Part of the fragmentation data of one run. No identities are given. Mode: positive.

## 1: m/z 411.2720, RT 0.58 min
124.1067 70
126.0580 7
130.0932 44
137.1111 11
138.1196 8
139.1290 27
140.1141 8
151.1278 8
153.1444 13
154.1289 75
155.1294 11
156.1434 19
172.1428 8
181.1290 7
199.1512 14
217.1612 100
218.1644 17
221.1323 8
227.1448 9
263.1885 7
296.2044 14
314.2168 52

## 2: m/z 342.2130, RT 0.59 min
70.0690 37
71.0741 18
72.0831 27
84.0848 87
86.0989 31
95.0667 23
96.0848 36
98.0647 53
100.0799 21
110.0754 48
112.0974 18
114.0956 100
123.0985 33
124.1046 18
138.0978 31
139.0945 19
154.1304 53
156.0831 21
162.1116 19
173.0290 24
174.0473 24
203.0867 31

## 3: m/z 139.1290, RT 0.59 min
70.0686 11
77.0423 4
80.0516 4
80.9830 6
82.0734 10
84.0882 5
86.0212 4
86.0643 4
93.0539 5
96.0762 4
97.0877 10
106.0731 4
108.0717 8
108.0859 9
109.0826 19
119.0617 4
120.0840 9
123.0954 100
124.1015 11
125.1068 8
134.0992 4
137.0966 4

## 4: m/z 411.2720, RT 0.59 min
70.0682 19
84.0859 56
85.0873 23
89.0463 15
97.0784 30
98.0681 26
110.0782 33
124.1000 48
124.1109 13
130.0933 55
138.1223 36
139.1284 40
151.1282 16
154.1327 74
217.1622 100
218.1696 22
223.1135 19
227.1306 25
235.1076 14
314.2024 20
314.2157 25
314.2305 17

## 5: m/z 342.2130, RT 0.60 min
70.0693 41
84.0549 23
84.0850 38
86.1021 30
94.0712 16
96.0845 31
97.0681 18
109.0868 17
110.0722 19
111.1018 15
114.0943 100
124.1068 31
126.0990 29
130.0832 41
135.0946 14
137.1180 20
148.0833 19
154.1274 60
164.1063 20
164.1465 14
180.1051 19
191.0474 14

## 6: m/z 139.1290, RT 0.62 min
79.0625 4
80.0528 4
82.0691 4
93.0489 12
94.0685 19
95.0631 2
95.0706 5
96.0817 4
106.0689 4
108.0861 2
109.0811 8
123.0969 100
124.1040 18

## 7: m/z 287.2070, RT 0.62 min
70.0702 3
82.0685 10
83.0773 13
84.0850 17
86.1002 3
88.0799 5
95.0879 3
96.0856 13
98.1030 2
108.0848 4
110.1007 5
111.1083 9
112.1167 11
126.0976 4
126.1337 3
136.1171 3
138.1331 2
152.1143 3
154.1288 100
155.1307 9
156.1459 7
242.2590 3

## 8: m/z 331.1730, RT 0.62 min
84.0867 50
103.9925 13
105.0725 16
112.0877 18
114.0950 65
116.9966 21
123.0976 33
124.1028 19
133.0819 24
137.0685 13
137.1118 18
146.0348 15
156.1210 19
163.0790 19
172.1148 15
174.0577 100
201.0838 14
202.0917 47
217.0990 33
243.1170 26
244.1055 18
287.1459 18

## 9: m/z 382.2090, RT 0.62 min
82.0706 8
86.1023 8
91.0561 9
95.0485 9
95.0584 18
105.0752 10
114.0945 40
116.0746 7
122.1033 9
123.0929 7
124.1023 11
136.0814 9
154.1282 10
160.0779 9
176.0940 13
182.0867 11
195.0861 11
235.1144 100
247.1900 13
252.1452 10
253.1266 18
272.1528 14

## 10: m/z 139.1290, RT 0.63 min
67.0580 3
77.0446 4
78.0433 2
80.0551 6
82.0685 7
89.0427 3
93.0485 23
94.0691 17
95.0653 6
95.0759 6
96.0865 2
107.0775 3
108.0885 4
109.0814 6
111.0984 2
115.0558 10
122.0992 2
123.0970 100
124.1033 22
137.1150 3

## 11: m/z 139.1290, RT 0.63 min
80.0517 2
93.0505 18
94.0524 3
94.0715 9
95.0733 8
107.0770 3
108.0854 7
109.0792 9
115.0612 4
121.0452 6
123.0965 100
124.1027 27

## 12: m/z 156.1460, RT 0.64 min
70.0693 17
80.0572 9
81.0475 23
83.0661 15
84.0861 14
90.0563 5
91.0546 5
93.0486 23
95.0597 6
98.1018 7
102.0492 5
103.0597 14
106.0614 7
115.0597 22
117.0637 16
118.0613 5
119.0369 5
128.0558 9
128.0688 5
130.0704 100
143.0837 12
144.0683 5
